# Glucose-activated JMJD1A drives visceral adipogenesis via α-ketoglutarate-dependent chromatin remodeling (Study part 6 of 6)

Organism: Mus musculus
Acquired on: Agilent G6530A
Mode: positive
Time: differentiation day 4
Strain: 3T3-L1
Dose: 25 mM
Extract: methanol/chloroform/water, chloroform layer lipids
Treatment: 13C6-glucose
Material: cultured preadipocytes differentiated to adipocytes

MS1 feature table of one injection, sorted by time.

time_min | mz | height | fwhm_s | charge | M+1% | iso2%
8.65 | 269.215 | 5.0e2 | 17 | - | - | -
8.65 | 448.285 | 3.8e2 | 11 | - | - | -
8.65 | 861.546 | 3.6e2 | 12 | - | - | -
8.65 | 787.535 | 3.2e2 | 18 | - | - | -
8.67 | 651.534 | 1.2e3 | 7 | 1 | 60 | 18
8.67 | 142.121 | 4.5e2 | 16 | - | - | -
8.67 | 163.133 | 3.4e2 | 38 | - | - | -
8.67 | 168.123 | 3.2e2 | 13 | - | - | -
8.67 | 300.288 | 3.0e2 | 12 | - | - | -
8.67 | 911.558 | 2.9e2 | 7 | 1 | 72 | -
8.68 | 420.233 | 4.1e2 | 33 | - | - | -
8.68 | 369.343 | 3.8e2 | 15 | - | - | -
8.68 | 337.345 | 3.7e2 | 4 | - | - | -
8.68 | 849.548 | 2.9e2 | 7 | - | - | -
8.68 | 139.121 | 2.7e2 | 6 | - | - | -
8.69 | 420.317 | 6.3e2 | 14 | - | - | -
8.69 | 396.352 | 3.4e2 | 25 | - | - | -
8.69 | 800.561 | 3.0e2 | 11 | - | - | -
8.70 | 786.528 | 6.8e2 | 13 | - | - | -
8.70 | 720.550 | 4.3e2 | 6 | - | - | -
8.70 | 219.177 | 3.1e2 | 19 | - | - | -
8.71 | 810.524 | 8.8e2 | 13 | - | - | -
8.71 | 488.394 | 7.5e2 | 7 | - | - | -
8.71 | 699.533 | 5.5e2 | 5 | 1 | 72 | -
8.71 | 698.532 | 4.8e2 | 6 | - | - | -
8.71 | 437.349 | 4.5e2 | 6 | - | - | -
8.71 | 122.094 | 4.0e2 | 11 | - | - | -
8.71 | 714.505 | 3.9e2 | 7 | - | - | -
8.71 | 133.086 | 3.4e2 | 14 | - | - | -
8.71 | 464.374 | 2.8e2 | 9 | - | - | -
8.72 | 697.528 | 6.2e2 | 5 | - | - | -
8.72 | 822.525 | 5.6e2 | 6 | - | - | -
8.72 | 660.454 | 3.6e2 | 4 | - | - | -
8.72 | 311.316 | 3.1e2 | 20 | - | - | -
8.73 | 824.552 | 5.7e2 | 23 | 1 | 53 | -
8.73 | 100.112 | 4.4e2 | 19 | - | - | -
8.73 | 114.107 | 4.2e2 | 13 | - | - | -
8.73 | 369.349 | 3.4e2 | 7 | - | - | -
8.73 | 873.542 | 3.4e2 | 5 | 1 | 68 | -
8.73 | 701.545 | 3.3e2 | 8 | - | - | -
